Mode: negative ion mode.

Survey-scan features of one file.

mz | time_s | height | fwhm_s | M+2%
704.012 | 87 | 3.1e1 | 6 | -
356.993 | 87 | 1.7e1 | 9 | -
665.074 | 87 | 1.6e1 | 5 | -
263.031 | 87 | 1.1e1 | 4 | -
839.943 | 87 | 6.1e0 | 4 | -
764.039 | 87 | 3.4e1 | 6 | -
652.099 | 87 | 2.7e1 | 5 | -
611.134 | 87 | 2.7e1 | 6 | -
802.998 | 87 | 1.9e1 | 5 | -
699.079 | 87 | 1.1e1 | 4 | -
743.121 | 88 | 2.0e1 | 6 | -
719.973 | 88 | 1.2e1 | 5 | -
727.013 | 88 | 5.9e0 | 6 | -
177.034 | 88 | 2.7e1 | 8 | -
613.150 | 88 | 2.6e1 | 4 | -
801.983 | 88 | 2.3e1 | 5 | -
145.060 | 88 | 1.6e1 | 7 | -
720.983 | 88 | 1.5e1 | 5 | -
683.077 | 88 | 5.1e0 | 5 | -
346.028 | 89 | 2.5e1 | 5 | -
135.054 | 89 | 1.4e1 | 7 | -
422.017 | 89 | 1.4e1 | 3 | -
718.987 | 89 | 5.1e0 | 6 | -
397.952 | 89 | 1.3e1 | 5 | -
689.954 | 89 | 5.1e0 | 6 | -
127.049 | 89 | 4.1e0 | 5 | -
354.061 | 90 | 3.4e1 | 8 | -
604.032 | 90 | 4.1e0 | 5 | -
782.057 | 90 | 1.9e1 | 3 | -
554.918 | 91 | 1.2e1 | 6 | -
546.981 | 91 | 7.1e0 | 5 | -
116.926 | 91 | 1.6e1 | 8 | -
173.006 | 91 | 9.1e0 | 5 | -
129.019 | 91 | 7.5e0 | 7 | -
797.009 | 92 | 1.4e1 | 4 | -
761.039 | 92 | 1.1e1 | 5 | -
612.142 | 92 | 9.1e0 | 5 | -
1023.103 | 92 | 9.1e0 | 4 | -
662.087 | 93 | 2.0e1 | 3 | -
638.019 | 93 | 1.8e1 | 3 | -
192.025 | 93 | 8.1e0 | 5 | -
301.961 | 94 | 5.1e0 | 4 | -
183.015 | 94 | 1.8e1 | 8 | -
535.942 | 94 | 1.4e1 | 4 | -
1182.182 | 94 | 1.1e1 | 4 | -
652.016 | 95 | 1.1e1 | 4 | -
156.892 | 95 | 5.1e0 | 6 | -
598.063 | 95 | 5.1e0 | 4 | -
132.866 | 95 | 3.0e0 | 3 | -
441.043 | 96 | 1.7e1 | 4 | -
1101.147 | 96 | 8.2e0 | 4 | -
718.936 | 96 | 1.6e1 | 5 | -
601.013 | 96 | 8.1e0 | 2 | -
156.958 | 96 | 4.1e0 | 5 | -
437.531 | 97 | 1.2e1 | 7 | -
161.890 | 97 | 6.1e0 | 4 | -
899.014 | 97 | 6.1e0 | 3 | -
345.908 | 97 | 3.1e1 | 8 | -
914.054 | 97 | 2.2e1 | 4 | -
505.993 | 97 | 1.8e1 | 6 | -
1180.169 | 97 | 1.6e1 | 10 | -
681.987 | 97 | 1.4e1 | 7 | -
158.896 | 97 | 3.0e0 | 5 | -
245.941 | 97 | 3.0e0 | 5 | -
134.990 | 97 | 3.0e0 | 4 | -
506.947 | 98 | 2.6e1 | 3 | -
421.010 | 98 | 2.5e1 | 7 | -
178.020 | 98 | 1.4e1 | 5 | -
1366.049 | 98 | 1.3e1 | 3 | -
103.920 | 98 | 8.1e0 | 4 | -
591.977 | 98 | 6.4e0 | 5 | -
424.852 | 98 | 4.1e0 | 4 | -
565.037 | 98 | 2.8e1 | 9 | -
515.980 | 98 | 2.3e1 | 4 | -
536.950 | 98 | 2.1e1 | 6 | -
152.894 | 98 | 2.1e1 | 7 | -
358.979 | 98 | 8.1e0 | 4 | -
678.954 | 98 | 5.1e0 | 7 | -
178.015 | 99 | 1.4e1 | 4 | -
439.412 | 99 | 1.0e1 | 4 | -
793.134 | 99 | 5.1e0 | 5 | -
1372.012 | 99 | 4.1e0 | 7 | -
290.987 | 99 | 2.2e1 | 4 | -
259.012 | 99 | 1.1e1 | 4 | -
504.014 | 99 | 7.1e0 | 4 | -
1048.186 | 100 | 1.5e1 | 4 | -
346.828 | 100 | 4.5e0 | 2 | -
611.138 | 100 | 3.2e1 | 6 | -
266.890 | 101 | 2.5e1 | 5 | -
576.024 | 101 | 1.3e1 | 4 | -
138.008 | 101 | 3.0e0 | 4 | -
126.945 | 102 | 1.4e1 | 6 | -
355.868 | 102 | 6.1e0 | 5 | -
178.906 | 102 | 5.4e0 | 5 | -
196.951 | 103 | 2.9e1 | 4 | -
284.933 | 103 | 2.1e1 | 5 | -
151.954 | 104 | 7.1e0 | 4 | -
161.000 | 104 | 5.1e0 | 5 | -
442.010 | 105 | 3.0e0 | 4 | -
162.897 | 106 | 8.1e0 | 3 | -
452.034 | 106 | 2.3e1 | 4 | -
111.008 | 106 | 1.0e1 | 2 | -
183.018 | 107 | 1.8e1 | 7 | -
128.033 | 108 | 3.0e1 | 12 | -
103.917 | 108 | 1.3e1 | 6 | -
191.019 | 108 | 5.1e0 | 3 | -
649.072 | 108 | 6.1e0 | 3 | -
102.054 | 109 | 1.2e1 | 4 | -
382.021 | 109 | 1.6e1 | 4 | -
156.894 | 109 | 5.1e0 | 6 | -
155.949 | 110 | 4.1e0 | 3 | -
565.040 | 111 | 1.9e1 | 6 | -
156.894 | 111 | 5.1e0 | 6 | -
102.950 | 112 | 1.3e1 | 8 | -
309.114 | 112 | 2.0e1 | 4 | -
438.024 | 112 | 1.8e1 | 4 | -
816.103 | 113 | 1.4e1 | 3 | -
178.978 | 113 | 6.1e0 | 4 | -
161.049 | 113 | 5.8e0 | 5 | -
663.054 | 113 | 1.1e1 | 5 | -
372.032 | 113 | 4.1e0 | 6 | -
344.032 | 114 | 2.6e1 | 4 | -
151.890 | 114 | 4.6e0 | 4 | -
117.018 | 114 | 2.0e1 | 4 | -
119.054 | 115 | 5.3e0 | 5 | -
128.961 | 115 | 5.1e0 | 4 | -
306.067 | 115 | 2.8e1 | 5 | -
535.004 | 115 | 4.7e0 | 4 | -
142.049 | 115 | 3.0e0 | 5 | -
544.954 | 116 | 5.1e0 | 4 | -
145.920 | 116 | 7.9e0 | 2 | -
103.924 | 116 | 6.1e0 | 6 | -
1241.379 | 117 | 3.4e1 | 3 | -
1242.358 | 117 | 2.2e1 | 4 | -
178.050 | 118 | 3.4e1 | 3 | -
340.097 | 118 | 2.6e1 | 4 | -
113.022 | 118 | 9.1e0 | 4 | -
179.049 | 118 | 6.1e0 | 8 | -
111.008 | 118 | 6.1e0 | 4 | -
936.258 | 118 | 3.0e0 | 5 | -
130.087 | 119 | 1.8e1 | 3 | -
161.040 | 119 | 1.4e1 | 6 | -
698.096 | 119 | 1.2e1 | 3 | -
549.979 | 120 | 1.7e1 | 3 | -
520.993 | 120 | 1.5e1 | 4 | -
152.894 | 120 | 2.1e1 | 7 | -
1547.467 | 120 | 1.8e1 | 2 | -
134.865 | 120 | 8.1e0 | 5 | -
162.888 | 120 | 8.1e0 | 7 | -
648.207 | 121 | 3.0e1 | 4 | -
388.054 | 121 | 2.0e1 | 3 | -
941.062 | 121 | 1.0e1 | 2 | -
132.870 | 121 | 7.1e0 | 5 | -
158.896 | 121 | 5.1e0 | 5 | -
103.918 | 121 | 1.2e1 | 7 | -
178.839 | 121 | 7.2e0 | 4 | -
1386.395 | 122 | 1.3e1 | 4 | -
102.946 | 122 | 1.3e1 | 5 | -
570.076 | 122 | 1.1e1 | 3 | -
1160.339 | 122 | 1.6e1 | 5 | -
183.009 | 123 | 2.2e1 | 4 | -
133.049 | 123 | 2.0e1 | 4 | -
1314.386 | 123 | 5.1e0 | 4 | -
130.083 | 123 | 3.3e1 | 3 | -
686.183 | 123 | 2.6e1 | 5 | -
569.070 | 123 | 1.8e1 | 3 | -
926.781 | 123 | 9.1e0 | 3 | -
134.989 | 124 | 7.5e0 | 5 | -
911.285 | 124 | 5.1e0 | 4 | -
1466.926 | 124 | 8.1e0 | 3 | -
159.886 | 124 | 5.1e0 | 3 | -
217.863 | 125 | 6.1e0 | 2 | -
1079.311 | 125 | 2.4e1 | 5 | -
161.899 | 125 | 4.1e0 | 5 | -
646.174 | 126 | 2.8e1 | 4 | -
1232.842 | 126 | 1.5e1 | 5 | -
1233.360 | 126 | 9.1e0 | 6 | -
162.981 | 126 | 8.1e0 | 2 | -
358.966 | 126 | 3.0e0 | 4 | -
436.042 | 126 | 2.8e1 | 5 | -
1385.383 | 127 | 1.5e1 | 4 | -
664.054 | 127 | 1.3e1 | 5 | -
835.225 | 127 | 1.2e1 | 4 | -
160.884 | 127 | 3.0e0 | 5 | -
559.180 | 127 | 2.7e1 | 3 | -
103.922 | 128 | 1.0e1 | 14 | -
134.865 | 128 | 8.1e0 | 6 | -
118.993 | 128 | 7.2e0 | 4 | -
440.015 | 128 | 4.1e0 | 4 | -
1385.898 | 129 | 1.4e1 | 3 | -
145.929 | 129 | 5.1e0 | 5 | -
777.192 | 130 | 9.2e0 | 3 | -
161.039 | 130 | 2.5e1 | 8 | -
229.028 | 131 | 6.1e0 | 7 | -
664.106 | 131 | 6.1e0 | 4 | -
1539.983 | 131 | 3.0e0 | 5 | -
161.045 | 132 | 2.0e1 | 9 | -
1079.305 | 132 | 6.1e0 | 3 | -
396.028 | 132 | 1.6e1 | 6 | -
113.022 | 133 | 1.1e1 | 20 | -
